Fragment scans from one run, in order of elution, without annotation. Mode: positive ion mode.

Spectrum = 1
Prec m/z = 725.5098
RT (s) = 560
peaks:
  165.0936[1]
  233.1965[1]
  254.2908[2]
  255.2193[1]
  296.3126[3]
  297.3177[1]
  511.4646[1]
  668.5817[1]
  722.5275[1]
  722.5708[1]
  722.6223[1]
  723.4896[1]
  723.5629[1]
  723.6191[1]
  725.5104[100]

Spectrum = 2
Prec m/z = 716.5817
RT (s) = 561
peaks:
  121.1039[4]
  135.1192[6]
  158.0843[8]
  161.1365[5]
  165.0954[8]
  201.1697[5]
  215.1850[5]
  233.1953[8]
  264.2734[10]
  272.2628[11]
  277.2231[12]
  282.2866[21]
  321.2621[7]
  322.2657[7]
  339.2745[10]
  340.2783[8]
  414.3076[32]
  415.3114[26]
  416.3193[11]
  518.5030[6]
  536.5151[100]
  537.5195[35]
  538.5252[9]
  554.5231[30]
  555.5275[9]
  696.6052[6]
  713.4601[60]
  714.4640[31]

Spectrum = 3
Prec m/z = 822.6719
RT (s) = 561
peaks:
  147.0825[3]
  165.0962[2]
  233.1939[9]
  266.2896[58]
  267.2928[14]
  277.2224[10]
  308.3126[100]
  309.3155[25]
  310.3173[2]
  822.6729[65]

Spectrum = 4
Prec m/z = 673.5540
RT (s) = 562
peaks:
  123.1205[3]
  125.0994[3]
  145.1047[6]
  147.1189[4]
  149.1360[6]
  161.1358[3]
  163.1507[4]
  199.1525[3]
  201.1679[4]
  215.1848[7]
  227.1476[8]
  245.1585[15]
  247.1739[3]
  265.2596[4]
  279.2365[5]
  309.2643[43]
  310.2677[12]
  319.2480[4]
  337.2596[32]
  338.2619[10]
  355.2703[100]
  356.2733[25]
  357.2844[15]
  358.2880[4]
  373.2812[6]
  652.5777[4]
  670.4357[8]
  671.4344[3]

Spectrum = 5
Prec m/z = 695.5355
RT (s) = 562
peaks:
  119.0892[1]
  140.1141[1]
  158.0902[1]
  159.1204[1]
  161.1356[1]
  255.2168[1]
  306.2808[1]
  319.2363[1]
  321.2523[1]
  323.2661[1]
  337.2452[2]
  338.2472[1]
  339.2757[1]
  356.2729[1]
  395.2644[3]
  412.2939[1]
  414.3069[3]
  416.3213[1]
  537.4758[1]
  676.5744[1]
  678.5953[5]
  679.6000[2]
  680.6066[1]
  692.5146[1]
  692.5797[1]
  693.4591[2]
  693.5223[6]
  695.5353[100]

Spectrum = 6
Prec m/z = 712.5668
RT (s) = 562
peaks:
  107.0880[5]
  135.1205[7]
  147.1198[7]
  149.1347[6]
  158.0846[8]
  161.1369[10]
  175.1524[7]
  189.1685[6]
  201.1706[6]
  215.1836[7]
  229.1643[7]
  229.1976[5]
  272.2666[6]
  321.2636[14]
  322.2677[5]
  337.2577[6]
  339.2750[28]
  340.2781[10]
  414.3081[100]
  415.3121[31]
  416.3228[19]
  536.5133[21]
  537.5191[6]
  554.5270[6]
  694.5886[7]
  696.6029[6]
  709.1867[7]
  710.1849[5]

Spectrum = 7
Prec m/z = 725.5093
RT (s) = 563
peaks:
  147.0857[1]
  233.1946[1]
  254.2909[6]
  255.2155[1]
  255.2936[3]
  278.2274[1]
  279.2279[1]
  296.3114[5]
  297.3123[2]
  318.3044[2]
  416.3318[2]
  429.3020[1]
  447.2810[1]
  668.5777[2]
  669.4387[1]
  669.4799[1]
  722.4943[3]
  722.5565[2]
  722.6154[5]
  723.4852[4]
  723.5275[4]
  723.5698[2]
  723.6106[3]
  725.5098[100]

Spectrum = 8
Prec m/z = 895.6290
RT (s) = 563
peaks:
  147.0832[1]
  167.1095[1]
  227.2058[5]
  228.2107[2]
  233.1922[1]
  252.2775[1]
  277.2239[3]
  278.2296[1]
  279.2322[1]
  294.2970[5]
  295.3016[1]
  321.2428[1]
  357.2837[1]
  358.3008[1]
  428.4044[2]
  429.4149[1]
  597.4808[1]
  623.4154[1]
  695.5371[1]
  891.6731[3]
  892.5864[1]
  892.6873[4]
  893.5511[1]
  893.6281[2]
  893.6949[3]
  895.6291[100]

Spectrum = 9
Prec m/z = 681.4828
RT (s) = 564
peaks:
  161.1378[1]
  165.0920[1]
  262.2588[1]
  280.2686[1]
  326.3104[1]
  414.3067[1]
  520.5128[1]
  537.5166[1]
  538.5300[6]
  539.5341[3]
  623.4163[1]
  664.6380[1]
  665.6418[1]
  666.5914[1]
  678.5924[4]
  679.4615[1]
  679.5637[4]
  681.4833[100]

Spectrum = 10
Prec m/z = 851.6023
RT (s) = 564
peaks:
  227.2052[4]
  228.2090[3]
  233.1957[1]
  252.2748[1]
  279.2358[1]
  294.2978[1]
  847.6469[1]
  848.6526[1]
  849.6467[1]
  851.6014[100]

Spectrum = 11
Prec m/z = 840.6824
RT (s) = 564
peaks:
  133.0890[3]
  227.2054[7]
  233.1949[7]
  240.2740[41]
  241.2766[8]
  277.2234[8]
  282.2960[100]
  283.2997[21]
  840.6838[65]

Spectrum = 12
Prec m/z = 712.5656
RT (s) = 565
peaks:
  109.1031[8]
  135.1203[8]
  149.1355[8]
  158.0846[8]
  161.1362[12]
  201.1673[8]
  215.1855[11]
  282.2857[9]
  321.2646[25]
  337.2614[13]
  339.2759[32]
  340.2784[12]
  341.2888[10]
  412.2916[8]
  414.3079[100]
  415.3120[25]
  416.3217[26]
  417.3286[8]
  428.2881[11]
  536.5141[38]
  537.5159[12]
  554.5206[9]
  677.4799[16]
  694.5919[14]
  696.6069[21]
  709.1795[11]
  709.5274[12]
  710.5167[10]

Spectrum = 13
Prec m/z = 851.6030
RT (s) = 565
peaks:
  165.0970[1]
  227.2079[4]
  228.2076[3]
  229.2187[1]
  277.2198[1]
  278.2254[1]
  279.2345[1]
  294.2941[2]
  357.2812[1]
  493.2885[1]
  797.5374[1]
  847.5704[1]
  847.6434[1]
  848.6544[2]
  849.5234[1]
  849.5886[1]
  849.6657[1]
  851.6013[100]

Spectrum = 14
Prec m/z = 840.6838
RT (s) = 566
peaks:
  227.2054[2]
  233.1938[8]
  240.2735[41]
  241.2765[8]
  277.2211[9]
  278.2271[2]
  282.2962[100]
  283.2998[17]
  840.6823[62]

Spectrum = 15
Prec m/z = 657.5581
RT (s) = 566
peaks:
  83.0872[5]
  121.1038[4]
  147.1208[5]
  161.1360[6]
  163.1541[6]
  175.1537[7]
  201.1681[8]
  215.1818[7]
  247.1730[5]
  247.2475[7]
  261.1896[11]
  265.2575[6]
  283.2660[7]
  309.2620[11]
  337.2577[10]
  339.2734[5]
  355.2693[16]
  357.2853[100]
  358.2878[25]
  359.2952[5]
  376.2653[36]
  377.2722[7]
  430.3031[6]
  621.4547[6]
  623.4171[15]
  624.4172[6]
  654.5939[5]
  655.5036[85]

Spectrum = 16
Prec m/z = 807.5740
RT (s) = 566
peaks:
  227.2056[3]
  228.2083[2]
  296.3114[1]
  804.6244[1]
  805.6175[1]
  807.5750[100]

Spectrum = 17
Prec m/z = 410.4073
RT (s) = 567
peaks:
  210.2263[12]
  211.2292[2]
  228.2367[100]
  229.2404[15]

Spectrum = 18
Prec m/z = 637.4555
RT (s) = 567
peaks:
  109.1038[1]
  149.1355[1]
  228.1508[1]
  322.2002[1]
  324.2102[1]
  382.3545[1]
  494.5036[2]
  495.5099[1]
  524.4657[1]
  542.4843[1]
  548.4391[1]
  601.4294[2]
  602.4324[2]
  603.4429[1]
  634.5225[4]
  635.4776[3]
  637.4564[100]

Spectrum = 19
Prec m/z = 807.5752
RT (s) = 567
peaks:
  162.0792[1]
  227.2057[3]
  228.2073[2]
  277.2214[1]
  296.3112[2]
  804.5159[1]
  804.6130[1]
  805.6104[1]
  807.5751[100]

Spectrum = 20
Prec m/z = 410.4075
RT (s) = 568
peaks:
  210.2259[14]
  211.2289[2]
  228.2368[100]
  229.2400[16]

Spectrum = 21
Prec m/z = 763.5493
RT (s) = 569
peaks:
  227.2050[2]
  228.2088[1]
  760.5880[1]
  763.5476[100]

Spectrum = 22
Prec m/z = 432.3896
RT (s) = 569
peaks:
  95.0878[5]
  165.0962[11]
  177.1293[5]
  432.3900[100]

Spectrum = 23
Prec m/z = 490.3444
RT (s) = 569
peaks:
  135.0840[1]
  189.1294[1]
  203.1108[1]
  208.0471[15]
  209.0510[3]
  266.2846[1]
  472.3369[3]
  473.3360[1]
  487.3998[1]
  490.3438[100]

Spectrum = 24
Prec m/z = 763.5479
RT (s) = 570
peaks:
  227.2036[2]
  228.2094[1]
  254.2865[1]
  296.3135[1]
  760.5057[1]
  760.5847[1]
  761.4888[1]
  761.5805[1]
  763.5468[100]

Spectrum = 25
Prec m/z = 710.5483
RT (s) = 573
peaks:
  145.1042[21]
  147.1203[8]
  149.1350[13]
  159.1205[7]
  161.1353[6]
  163.1510[7]
  199.1525[10]
  201.1674[9]
  209.1369[6]
  213.1671[9]
  215.1825[10]
  227.1471[13]
  227.2032[13]
  245.1581[22]
  309.2637[100]
  310.2670[26]
  319.2475[15]
  337.2592[61]
  338.2629[15]
  339.2713[6]
  355.2695[86]
  356.2733[28]
  412.2910[26]
  413.2943[7]
  414.3051[12]
  430.3027[63]
  431.3056[14]
  708.5284[11]

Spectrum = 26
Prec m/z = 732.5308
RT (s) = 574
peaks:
  268.3044[3]
  277.2212[1]
  310.3276[2]
  311.3297[1]
  339.2712[1]
  357.2887[1]
  414.3069[1]
  452.2864[2]
  454.3006[2]
  613.4366[2]
  614.4417[1]
  657.5053[1]
  729.4708[1]
  729.5428[2]
  730.5360[4]
  732.5309[100]

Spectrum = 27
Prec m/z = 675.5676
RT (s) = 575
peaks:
  135.1194[6]
  147.1195[3]
  149.1360[5]
  161.1359[5]
  163.1512[5]
  175.1512[4]
  189.1678[3]
  193.1256[3]
  195.1419[5]
  201.1670[4]
  215.1838[5]
  221.1582[4]
  229.1996[3]
  235.1732[3]
  243.2148[3]
  247.1736[6]
  247.2469[5]
  261.1893[7]
  265.2580[8]
  275.2052[5]
  283.2685[7]
  311.2786[6]
  321.2643[5]
  339.2741[13]
  340.2778[3]
  357.2852[100]
  358.2883[27]
  359.2935[4]

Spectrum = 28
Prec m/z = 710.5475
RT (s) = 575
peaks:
  145.1038[18]
  147.1194[7]
  149.1356[14]
  158.0857[7]
  161.1363[7]
  199.1504[11]
  201.1682[10]
  213.1690[6]
  215.1842[13]
  227.1474[11]
  227.2039[12]
  245.1587[18]
  246.1613[6]
  309.2626[93]
  310.2677[24]
  319.2474[15]
  337.2583[59]
  338.2625[21]
  339.2729[8]
  355.2694[100]
  356.2725[28]
  412.2928[22]
  413.2943[10]
  414.3050[10]
  430.3020[59]
  431.3055[19]
  696.6024[12]
  708.5276[17]

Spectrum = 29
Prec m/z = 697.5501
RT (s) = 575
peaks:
  112.0782[4]
  135.1208[2]
  147.1200[2]
  158.0845[5]
  161.1371[2]
  201.1685[5]
  215.1843[4]
  229.1625[2]
  243.1840[2]
  243.2177[2]
  255.2169[3]
  321.2637[5]
  323.2615[9]
  324.2631[2]
  337.2569[2]
  339.2748[11]
  340.2782[3]
  397.2811[2]
  414.3082[37]
  415.3104[11]
  678.5966[4]
  679.5958[2]
  680.6099[44]
  681.6113[20]
  682.6164[5]
  694.5964[4]
  695.5306[5]
  697.5497[100]

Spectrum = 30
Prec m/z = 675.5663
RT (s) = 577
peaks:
  109.1028[4]
  135.1190[7]
  147.1185[4]
  149.1357[7]
  161.1362[7]
  163.1522[5]
  175.1523[3]
  195.1401[4]
  201.1666[4]
  215.1833[6]
  221.1584[5]
  229.2001[3]
  247.1739[6]
  247.2458[4]
  249.1893[3]
  255.2161[4]
  261.1889[6]
  265.2568[6]
  275.2047[4]
  283.2678[8]
  299.2633[5]
  311.2786[6]
  321.2627[7]
  339.2732[12]
  357.2851[100]
  358.2885[26]
  359.2910[4]
  673.5119[4]

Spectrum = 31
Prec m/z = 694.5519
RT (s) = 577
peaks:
  112.0773[3]
  147.1201[4]
  149.1345[6]
  158.0841[11]
  159.1193[4]
  161.1349[4]
  175.1533[3]
  201.1684[12]
  215.1832[11]
  229.1617[7]
  229.1977[5]
  243.1775[5]
  243.2150[3]
  268.3046[5]
  306.2127[4]
  310.3263[6]
  318.2119[5]
  321.2528[18]
  322.2658[5]
  339.2739[33]
  340.2767[7]
  357.2846[5]
  414.3077[100]
  415.3105[33]
  416.3119[5]
  678.5941[6]
  680.6093[34]
  681.6161[10]

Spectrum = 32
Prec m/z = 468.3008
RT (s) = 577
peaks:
  95.0887[1]
  181.0362[1]
  208.0465[55]
  209.0515[14]
  210.0428[3]
  220.0468[3]
  221.0487[1]
  234.0618[9]
  235.0675[2]
  246.0983[1]
  248.0776[6]
  262.0938[2]
  263.1031[2]
  264.1065[3]
  276.1088[3]
  316.1452[1]
  331.1651[2]
  332.1739[6]
  333.1772[2]
  344.1756[1]
  400.2401[7]
  401.2426[3]
  412.2351[2]
  468.3007[100]

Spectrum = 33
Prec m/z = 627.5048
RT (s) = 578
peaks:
  106.0516[3]
  145.0639[13]
  163.0740[4]
  223.2095[16]
  224.2128[2]
  227.2052[72]
  228.2079[13]
  237.2248[12]
  252.2365[6]
  253.2415[2]
  266.2543[6]
  280.2302[6]
  294.2479[7]
  298.2429[3]
  312.2592[3]
  355.0778[2]
  367.2670[4]
  381.2801[4]
  385.2775[2]
  399.2910[2]
  624.0448[9]
  624.4772[6]
  625.3134[2]
  625.4042[100]

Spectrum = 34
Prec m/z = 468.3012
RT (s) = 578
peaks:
  208.0466[81]
  209.0517[16]
  210.0471[4]
  220.0472[5]
  234.0626[12]
  248.0798[8]
  262.0933[2]
  263.1026[3]
  264.1105[5]
  276.1122[3]
  331.1681[2]
  332.1720[6]
  400.2358[10]
  401.2424[3]
  468.3009[100]

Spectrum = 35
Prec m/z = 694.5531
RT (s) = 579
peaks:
  135.1200[8]
  147.1198[10]
  158.0859[8]
  159.1190[7]
  161.1352[7]
  163.1505[6]
  175.1507[6]
  201.1679[13]
  215.1821[15]
  229.1649[9]
  243.1792[10]
  243.2172[6]
  255.2186[7]
  268.3036[11]
  310.3256[12]
  321.2468[36]
  339.2747[34]
  340.2755[10]
  357.2843[9]
  414.3063[100]
  415.3091[28]
  625.4323[8]
  678.5937[12]
  679.5944[7]
  680.6085[79]
  681.6111[22]
  691.5192[8]
  692.6111[6]

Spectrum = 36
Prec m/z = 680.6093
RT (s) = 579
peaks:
  114.0933[3]
  144.1413[1]
  145.1029[1]
  147.1192[3]
  159.1206[2]
  161.1352[3]
  162.1376[1]
  185.1362[1]
  255.2151[19]
  256.2199[3]
  257.2295[1]
  280.2687[1]
  357.2818[2]
  358.2908[2]
  359.2944[2]
  398.3534[1]
  537.4771[3]
  538.4777[1]
  538.5339[3]
  625.4315[2]
  662.6000[5]
  663.6008[4]
  664.6234[2]
  677.4974[4]
  677.5438[4]
  678.4464[2]
  678.5859[2]
  680.6082[100]

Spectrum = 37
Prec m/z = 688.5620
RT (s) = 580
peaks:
  135.1196[9]
  147.1198[6]
  149.1349[9]
  158.0849[15]
  161.1352[10]
  175.1506[6]
  189.1668[5]
  201.1673[8]
  211.1522[7]
  215.1837[13]
  227.1816[5]
  229.1634[10]
  229.2013[7]
  278.1797[7]
  306.2136[5]
  321.2647[21]
  322.2685[6]
  332.2296[5]
  337.2599[7]
  339.2740[46]
  340.2789[11]
  355.2715[10]
  357.2851[6]
  414.3069[100]
  415.3108[36]
  416.3141[5]
  685.5093[8]
  686.5109[7]

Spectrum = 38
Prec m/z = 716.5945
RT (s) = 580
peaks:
  76.0412[3]
  135.1191[7]
  149.1349[4]
  158.0838[5]
  159.1207[3]
  161.1361[3]
  163.1512[4]
  175.1521[3]
  177.1302[5]
  187.1511[4]
  201.1679[3]
  205.1612[3]
  238.1483[3]
  265.2559[5]
  283.2689[4]
  323.2790[29]
  324.2801[7]
  341.2902[37]
  342.2943[12]
  357.2840[4]
  414.3094[6]
  416.3229[100]
  417.3278[34]
  418.3303[6]
  696.6030[7]
  697.6054[4]
  713.4562[59]
  714.4605[31]

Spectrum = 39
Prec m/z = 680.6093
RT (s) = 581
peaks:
  114.0920[2]
  133.1017[1]
  145.1031[1]
  147.1207[2]
  159.1195[2]
  161.1353[4]
  162.1377[1]
  173.1350[2]
  255.2158[20]
  256.2186[4]
  298.2785[1]
  325.2793[2]
  358.2851[1]
  380.3420[1]
  398.3503[2]
  537.4766[3]
  538.4709[2]
  538.5276[3]
  625.4275[2]
  662.6007[6]
  663.6014[2]
  664.6125[1]
  677.4919[1]
  677.5436[3]
  678.4570[1]
  678.5826[2]
  678.9542[1]
  680.6085[100]

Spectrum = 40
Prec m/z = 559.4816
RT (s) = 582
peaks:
  93.0725[4]
  109.1031[5]
  119.0890[5]
  121.1055[8]
  133.1029[10]
  135.1217[10]
  147.1190[6]
  149.1360[5]
  161.1372[6]
  163.1522[6]
  173.1343[5]
  185.1346[4]
  231.2164[5]
  297.2405[9]
  305.2555[6]
  319.2691[6]
  323.2578[5]
  333.2816[5]
  375.3263[5]
  376.3377[5]
  389.3504[5]
  403.3621[5]
  417.3810[5]
  433.3393[4]
  489.4031[5]
  541.4736[8]
  557.4661[13]
  559.4816[100]

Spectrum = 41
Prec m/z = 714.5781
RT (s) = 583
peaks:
  135.1198[7]
  147.1187[5]
  149.1351[8]
  158.0842[8]
  161.1355[7]
  163.1522[5]
  189.1700[5]
  201.1667[6]
  213.1688[5]
  215.1837[10]
  229.1628[8]
  252.1649[5]
  304.1970[6]
  309.2622[4]
  321.2616[15]
  323.2779[12]
  337.2544[5]
  339.2737[32]
  340.2758[9]
  341.2905[17]
  342.2908[4]
  355.2687[11]
  414.3063[100]
  415.3103[33]
  416.3215[37]
  417.3247[10]
  430.3047[6]
  696.6041[7]

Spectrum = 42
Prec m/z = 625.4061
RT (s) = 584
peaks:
  393.9800[3]
  455.9945[2]
  476.0006[2]
  477.9979[4]
  540.0148[10]
  541.0178[2]
  558.0258[4]
  622.0392[100]
  623.0415[27]
  625.4039[26]

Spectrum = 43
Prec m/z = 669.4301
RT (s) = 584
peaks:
  81.0724[1]
  109.1020[1]
  145.1040[2]
  159.1207[1]
  245.1616[1]
  309.2635[6]
  319.2461[2]
  321.2659[2]
  337.2574[4]
  338.2615[1]
  339.2760[2]
  340.2721[1]
  355.2707[5]
  356.2660[1]
  357.2872[1]
  412.2931[2]
  414.3120[3]
  415.3134[1]
  429.3155[1]
  430.3102[2]
  607.4910[1]
  652.5832[2]
  665.6255[1]
  666.6196[4]
  667.4888[1]
  667.5391[2]
  667.6227[1]
  669.4302[100]

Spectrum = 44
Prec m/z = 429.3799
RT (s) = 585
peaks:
  95.0877[2]
  109.1036[3]
  131.0874[2]
  135.0842[4]
  135.1169[3]
  137.0986[7]
  145.1043[2]
  149.0977[15]
  163.1146[22]
  165.0939[100]
  166.0972[9]
  167.0719[3]
  175.1165[6]
  176.1194[2]
  177.0941[19]
  177.1285[2]
  178.0997[3]
  187.1154[4]
  189.1305[5]
  191.1103[17]
  201.1311[4]
  203.1468[5]
  205.1260[18]
  219.1416[11]
  233.1564[3]
  275.2036[2]
  289.2227[3]
  429.3792[13]

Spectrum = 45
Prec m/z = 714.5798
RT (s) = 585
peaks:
  135.1187[7]
  147.1209[5]
  149.1348[7]
  158.0849[8]
  161.1346[5]
  175.1503[6]
  189.1691[5]
  201.1674[6]
  211.1521[6]
  215.1836[17]
  217.1967[5]
  229.1632[6]
  229.2023[5]
  243.2158[6]
  304.1969[5]
  321.2628[18]
  322.2676[5]
  323.2792[9]
  337.2581[6]
  339.2740[32]
  340.2734[8]
  341.2895[12]
  414.3078[100]
  415.3113[33]
  416.3203[19]
  417.3282[5]
  696.6040[8]
  711.5316[6]

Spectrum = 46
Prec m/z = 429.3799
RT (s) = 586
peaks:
  95.0870[3]
  109.1028[6]
  135.0819[3]
  137.0999[6]
  145.1051[3]
  149.0984[9]
  151.0777[4]
  163.1143[12]
  164.1163[3]
  165.0939[100]
  166.0966[11]
  167.0710[3]
  173.0993[2]
  173.1352[3]
  175.1155[8]
  177.0949[21]
  177.1311[3]
  178.0962[4]
  179.1098[2]
  187.1517[3]
  189.1301[4]
  191.1109[18]
  205.1266[16]
  206.1286[3]
  219.1429[11]
  233.1565[4]
  411.3732[4]
  429.3792[14]

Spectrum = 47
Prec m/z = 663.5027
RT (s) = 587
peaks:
  128.0340[2]
  277.2217[1]
  334.2413[2]
  348.2560[1]
  403.2663[1]
  404.2652[1]
  421.2748[10]
  422.2789[3]
  435.2921[2]
  530.4656[1]
  558.4600[1]
  576.4692[11]
  577.4729[4]
  578.4755[1]
  601.4997[1]
  602.5065[1]
  625.4307[2]
  626.4308[1]
  645.4915[4]
  646.4973[2]
  661.4757[2]
  661.9762[1]
  663.5028[100]

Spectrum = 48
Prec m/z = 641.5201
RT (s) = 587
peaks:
  97.1044[9]
  106.0520[36]
  116.0360[8]
  135.1199[13]
  145.0632[81]
  163.0740[17]
  219.2140[27]
  237.2252[70]
  238.2284[18]
  251.2419[9]
  266.2524[84]
  267.2561[16]
  280.2679[13]
  284.2656[10]
  294.2478[100]
  295.2509[20]
  308.2628[23]
  312.2587[36]
  324.2077[11]
  330.2688[9]
  381.2805[47]
  382.2855[14]
  395.3011[10]
  399.2919[30]
  603.4437[26]
  604.4510[9]
  623.5087[9]
  639.4609[9]

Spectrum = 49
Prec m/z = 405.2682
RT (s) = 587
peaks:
  111.0479[1]
  171.0713[1]
  293.1428[2]
  363.3413[1]
  376.3446[1]
  403.2578[1]
  405.2682[100]

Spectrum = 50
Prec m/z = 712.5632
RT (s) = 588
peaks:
  135.1190[5]
  147.1203[4]
  149.1351[4]
  158.0846[9]
  159.1198[3]
  161.1353[6]
  175.1518[4]
  201.1673[5]
  211.1515[4]
  215.1832[11]
  229.1633[9]
  229.1982[4]
  243.1790[4]
  243.2169[4]
  252.1616[4]
  278.1803[3]
  304.1960[4]
  306.2121[4]
  318.2129[4]
  321.2633[14]
  322.2661[5]
  339.2742[34]
  340.2766[9]
  414.3069[100]
  415.3111[33]
  416.3133[5]
  454.2998[7]
  710.5436[9]

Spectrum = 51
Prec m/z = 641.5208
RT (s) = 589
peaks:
  106.0524[41]
  123.1193[10]
  135.1192[11]
  145.0638[74]
  146.0671[9]
  163.0746[22]
  219.2151[17]
  237.2250[89]
  238.2296[27]
  266.2522[78]
  267.2563[20]
  280.2686[14]
  284.2651[14]
  294.2476[100]
  295.2517[18]
  308.2643[16]
  312.2587[49]
  330.2688[14]
  381.2820[59]
  382.2824[16]
  399.2908[35]
  400.2940[10]
  602.4364[10]
  603.4444[29]
  604.4514[11]
  605.4565[13]
  623.5045[12]
  639.4606[12]

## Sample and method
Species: Homo sapiens
Mass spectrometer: maXis
Preparation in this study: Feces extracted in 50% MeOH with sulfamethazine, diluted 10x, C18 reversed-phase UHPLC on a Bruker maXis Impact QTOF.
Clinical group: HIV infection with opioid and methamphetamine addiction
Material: feces
Extract: 50% methanol
Method: C18 RP-UHPLC, Bruker maXis Impact
Treatment: with buffer
Dataset: SEED - HNRC MIBI HIV fecal samples 04042019
Keywords: CMI, SEED, HIV, fecal, Human
